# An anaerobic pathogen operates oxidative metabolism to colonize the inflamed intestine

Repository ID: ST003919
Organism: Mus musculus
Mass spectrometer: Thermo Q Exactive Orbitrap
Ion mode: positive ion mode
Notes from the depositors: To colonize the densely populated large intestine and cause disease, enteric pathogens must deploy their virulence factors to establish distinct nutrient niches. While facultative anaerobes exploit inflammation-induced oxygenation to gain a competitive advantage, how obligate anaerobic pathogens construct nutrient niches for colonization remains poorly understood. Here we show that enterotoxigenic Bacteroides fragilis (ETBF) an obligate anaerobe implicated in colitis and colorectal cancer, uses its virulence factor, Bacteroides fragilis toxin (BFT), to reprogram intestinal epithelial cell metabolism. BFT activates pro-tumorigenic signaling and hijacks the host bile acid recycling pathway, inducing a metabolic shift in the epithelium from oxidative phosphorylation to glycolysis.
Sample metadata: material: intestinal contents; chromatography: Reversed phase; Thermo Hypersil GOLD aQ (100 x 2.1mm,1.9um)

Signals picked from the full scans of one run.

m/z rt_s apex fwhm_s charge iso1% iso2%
302.0983 85 1.1e6 2 - - -
201.6268 85 1.1e6 2 - - -
254.1136 85 1.0e6 2 - - -
112.0505 85 1.0e6 3 - - -
403.1936 85 1.0e6 2 - - -
126.0914 85 1.0e6 2 - - -
357.1404 85 1.0e6 2 - - -
252.1708 85 9.9e5 2 - - -
173.1399 85 9.8e5 2 - - -
212.0918 85 9.6e5 2 - - -
276.1554 85 9.1e5 2 - - -
415.1820 85 8.9e5 2 - - -
215.1028 85 8.8e5 2 - - -
294.1006 85 8.5e5 2 - - -
217.1185 85 5.2e6 3 1 11 -
181.1261 85 4.1e6 2 2 18 -
331.2339 85 3.1e6 3 1 19 -
384.1513 85 2.6e6 2 1 15 -
361.2444 85 2.1e6 2 - - -
260.1969 85 2.1e6 3 - - -
209.1265 85 2.0e6 2 - - -
402.1615 85 1.6e6 2 - - -
288.1554 85 1.4e6 3 - - -
318.1296 85 1.4e6 2 - - -
416.1773 85 1.3e6 3 - - -
450.2558 85 1.2e6 2 - - -
238.1475 85 1.2e6 3 - - -
192.5977 85 1.1e6 2 - - -
240.0980 85 1.1e6 2 - - -
310.1397 85 1.1e6 2 - - -
300.1191 85 1.0e6 3 - - -
295.4082 85 9.0e5 2 - - -
245.6291 85 8.8e5 2 - - -
235.1191 85 6.4e6 2 - - -
283.1289 85 2.6e6 2 - - -
359.1560 85 2.3e6 4 - - -
318.1660 85 1.0e6 3 - - -
458.1882 86 3.0e6 2 1 18 -
170.0813 86 2.5e6 3 - - -
173.1161 86 1.8e6 2 - - -
248.1493 86 1.0e6 2 - - -
158.0926 86 2.6e6 2 - - -
515.2099 86 2.4e6 3 1 20 -
344.1339 86 1.1e6 4 - - -
726.2661 86 9.5e5 3 - - -
345.2245 86 9.4e5 2 - - -
184.0606 86 5.2e6 3 1 10 -
246.1449 86 2.2e6 4 - - -
238.1551 86 1.9e6 2 - - -
162.0951 86 9.4e5 2 - - -
86.0353 86 8.8e5 2 - - -
323.1827 86 8.0e6 3 1 15 -
241.1547 86 7.5e6 17 1 14 -
268.0930 87 6.0e6 2 1 12 -
200.1031 87 1.4e6 2 - - -
183.0948 87 1.1e6 2 - - -
309.1669 87 9.7e5 2 - - -
346.0911 87 5.7e6 2 1 11 -
346.1245 87 1.9e6 6 1 16 -
365.1820 87 1.7e6 2 1 20 -
136.0619 87 9.9e5 2 - - -
144.1021 87 1.6e6 2 - - -
560.2313 87 1.4e6 2 1 23 -
375.2346 87 8.6e5 3 - - -
156.0769 87 8.5e5 2 - - -
188.1157 87 5.3e6 2 2 18 -
188.1212 87 9.9e5 4 2 18 -
291.1551 88 1.5e6 2 - - -
285.1016 88 1.2e6 3 - - -
236.1130 88 6.2e6 2 1 11 -
219.1341 88 3.9e6 2 1 10 -
317.2184 88 3.1e6 2 1 14 -
204.0869 88 2.6e6 3 1 9 -
159.1130 88 2.5e6 2 - - -
324.1303 88 1.7e6 2 1 12 11
448.2290 88 1.5e6 2 1 21 -
564.2136 88 1.3e6 3 1 21 -
428.1413 88 1.2e6 3 - - -
386.1306 88 1.1e6 2 1 15 -
250.1111 88 1.1e6 2 2 24 -
404.1777 88 8.7e5 3 - - -
258.0949 88 8.7e5 2 - - -
162.0762 88 2.2e6 2 - - -
341.1456 88 1.5e6 3 1 15 -
233.1133 88 1.2e6 2 - - -
136.0759 88 6.6e6 1 - - -
180.1365 88 2.2e6 2 2 19 -
180.1239 88 1.6e6 2 2 23 -
359.2401 88 1.5e6 2 1 16 -
110.0600 89 3.8e6 2 1 7 -
417.1868 89 3.3e6 2 1 21 -
147.5944 89 3.1e6 2 - - -
471.2199 89 2.9e6 3 1 21 -
362.0859 89 1.9e6 2 1 10 -
320.1452 89 1.5e6 2 1 13 -
362.1557 89 1.5e6 3 - - -
545.2204 89 1.2e6 3 1 20 -
359.2652 89 1.0e6 2 1 16 -
120.0808 89 9.6e5 3 - - -
294.1813 89 4.6e6 2 1 17 -
289.1506 89 1.6e6 2 1 12 -
391.7295 89 1.4e6 4 2 40 -
192.5977 89 1.1e6 2 2 19 -
195.1236 89 1.0e6 3 2 23 -
389.2394 89 1.4e6 2 1 16 -
384.1877 89 1.1e6 2 1 18 -
190.0711 89 2.6e6 3 1 8 -
363.1548 89 2.2e6 2 1 19 -
371.1449 89 2.0e6 2 1 16 -
91.0546 89 1.4e6 3 1 10 -
555.1935 89 1.3e6 2 1 32 -
123.0440 90 5.1e6 3 1 8 -
374.1194 90 3.4e6 4 1 15 -
147.0442 90 2.8e6 2 1 10 -
119.0492 90 2.6e6 2 1 10 -
95.0494 90 1.4e6 2 - - -
269.1608 90 3.5e6 2 1 12 -
566.2081 90 3.1e6 2 1 24 6
401.1667 90 1.6e6 3 - - -
247.0925 90 1.0e6 3 - - -
202.1187 90 8.5e5 2 - - -
152.0568 91 4.1e6 1 - - -
136.0619 91 2.8e6 2 1 6 -
260.1606 91 2.6e6 3 1 12 -
152.0568 91 5.6e6 2 1 6 -
375.2238 91 4.8e6 3 1 15 -
209.1265 91 2.3e6 2 2 16 -
375.1920 91 1.6e6 3 1 24 -
417.2455 91 1.3e6 3 1 17 -
558.2519 91 1.2e6 4 1 31 -
374.2034 91 8.9e5 3 - - -
188.1157 92 4.1e6 3 2 17 -
440.1663 92 1.3e6 3 1 22 -
137.0459 92 5.9e6 1 - - -
200.1031 92 3.7e6 3 1 9 -
231.6317 92 1.5e6 3 2 27 -
173.1161 92 1.0e6 3 2 19 -
345.2245 92 9.8e5 3 1 18 -
379.1281 92 2.4e6 3 1 14 -
316.1139 92 1.4e6 3 1 20 -
242.1135 92 9.4e5 3 - - -
205.0708 92 1.5e6 4 - - -
334.1132 93 3.4e6 3 1 14 -
231.0977 93 2.0e6 3 1 10 -
297.1445 93 1.7e6 3 1 17 -
306.1482 93 1.6e6 2 - - -
367.1612 93 1.0e6 3 1 20 -
141.0340 93 8.3e6 3 1 6 -
288.1190 93 5.8e6 4 1 12 -
219.1341 93 4.3e6 2 1 11 -
174.1239 93 2.2e6 2 - - -
311.1237 93 2.0e6 2 1 13 -
541.1571 93 1.9e6 2 1 24 -
527.1734 93 1.4e6 2 1 20 -
381.1867 93 9.2e5 4 1 18 -
273.0762 93 7.0e6 3 1 11 -
537.1690 93 3.9e6 2 1 22 -
247.1289 94 2.5e6 3 1 13 -
399.1875 94 3.0e6 4 1 18 -
233.1497 94 7.4e6 3 1 11 -
230.1025 94 3.3e6 3 1 11 -
180.1364 94 2.6e6 2 2 22 -
259.1289 94 2.0e6 4 1 12 -
524.1738 94 1.5e6 2 1 22 -
221.0956 94 1.4e6 3 - - -
359.2652 94 1.3e6 2 1 19 -
256.0928 94 8.1e6 3 1 10 -
377.1667 94 3.2e6 3 1 19 4
334.1608 94 1.2e6 3 - - -
283.1401 95 1.2e6 3 1 15 -
304.1503 95 5.7e6 3 1 11 -
172.1082 95 4.3e6 2 1 7 -
215.1392 96 1.7e6 3 1 11 -
304.1139 96 8.6e5 3 1 12 -
260.1606 96 4.3e6 2 1 12 -
159.1493 96 1.3e6 2 1 9 -
273.1193 96 8.6e5 3 - - -
138.0914 97 4.3e6 1 - - -
202.1187 97 1.3e6 3 2 18 -
233.1084 97 2.5e6 5 - - -
300.1190 97 2.3e6 3 1 13 -
263.1238 97 1.3e6 3 1 10 18
306.1659 97 9.4e5 3 1 15 -
465.2094 97 2.8e6 5 1 19 -
322.1873 97 2.1e6 2 1 16 -
161.5974 97 1.4e6 2 2 22 -
370.2085 97 1.1e6 3 1 17 -
348.1401 97 1.0e6 3 1 17 -
400.2078 97 2.1e6 2 1 17 -
269.1608 98 4.2e6 2 1 15 -
374.1194 98 4.4e6 3 1 15 -
221.0922 98 3.9e6 3 1 12 -
503.2096 98 1.7e6 3 1 20 -
361.1716 98 1.4e6 3 1 16 -
249.1396 98 9.1e5 3 2 21 -
414.1983 98 7.4e6 3 1 17 2
223.6524 98 1.6e6 2 2 19 -
405.1880 98 1.6e6 2 1 21 -
359.1560 98 1.5e6 4 1 18 -
103.0543 98 1.3e6 3 1 9 -
